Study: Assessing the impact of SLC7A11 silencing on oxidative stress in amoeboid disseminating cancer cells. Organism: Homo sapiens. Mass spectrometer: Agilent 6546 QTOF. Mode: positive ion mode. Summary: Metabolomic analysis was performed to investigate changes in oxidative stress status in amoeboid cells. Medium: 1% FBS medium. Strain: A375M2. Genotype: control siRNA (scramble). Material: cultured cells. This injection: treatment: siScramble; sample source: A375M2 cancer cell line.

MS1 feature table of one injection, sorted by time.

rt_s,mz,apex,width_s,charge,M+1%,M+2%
1122,369.144,1.3e4,7,-,-,-
1122,437.213,6.3e3,11,-,-,-
1123,236.028,1.1e4,7,-,-,-
1123,340.392,1.0e4,4,-,-,-
1123,619.270,8.9e3,10,1,35,-
1123,573.169,8.3e3,5,-,-,-
1123,351.134,7.2e3,8,-,-,-
1123,710.162,5.7e3,41,-,-,-
1123,571.368,5.6e3,12,-,-,-
1123,485.111,5.2e3,10,-,-,-
1124,321.238,2.4e4,60,-,-,-
1124,209.153,2.2e4,7,-,-,-
1124,416.371,1.9e4,5,1,35,-
1124,606.391,1.9e4,32,-,-,-
1124,518.340,1.1e4,30,-,-,-
1124,653.290,9.4e3,6,-,-,-
1124,305.207,7.6e3,68,-,-,-
1124,521.232,7.1e3,4,-,-,-
1124,592.259,5.5e3,8,-,-,-
1124,629.409,5.4e3,9,-,-,-
1124,1014.692,5.4e3,45,-,-,-
1125,696.295,8.6e3,6,-,-,-
1125,881.352,8.2e3,8,1,60,-
1125,293.208,6.2e3,38,-,-,-
1126,440.407,1.3e4,4,-,-,-
1126,205.158,1.1e4,12,-,-,-
1126,351.212,9.6e3,45,-,-,-
1126,309.325,8.1e3,4,-,-,-
1126,275.160,5.8e3,10,-,-,-
1126,515.863,5.3e3,13,2,79,-
1126,316.223,5.3e3,6,-,-,-
1127,322.179,1.4e4,6,-,-,-
1127,358.365,1.2e4,7,-,-,-
1127,603.913,9.8e3,31,2,92,-
1127,394.253,5.8e3,27,-,-,-
1128,527.253,1.4e4,6,1,46,-
1128,518.841,6.9e3,32,2,46,-
1128,323.181,5.9e3,37,-,-,-
1128,343.244,5.7e3,6,-,-,-
1128,371.099,5.7e3,18,-,-,-
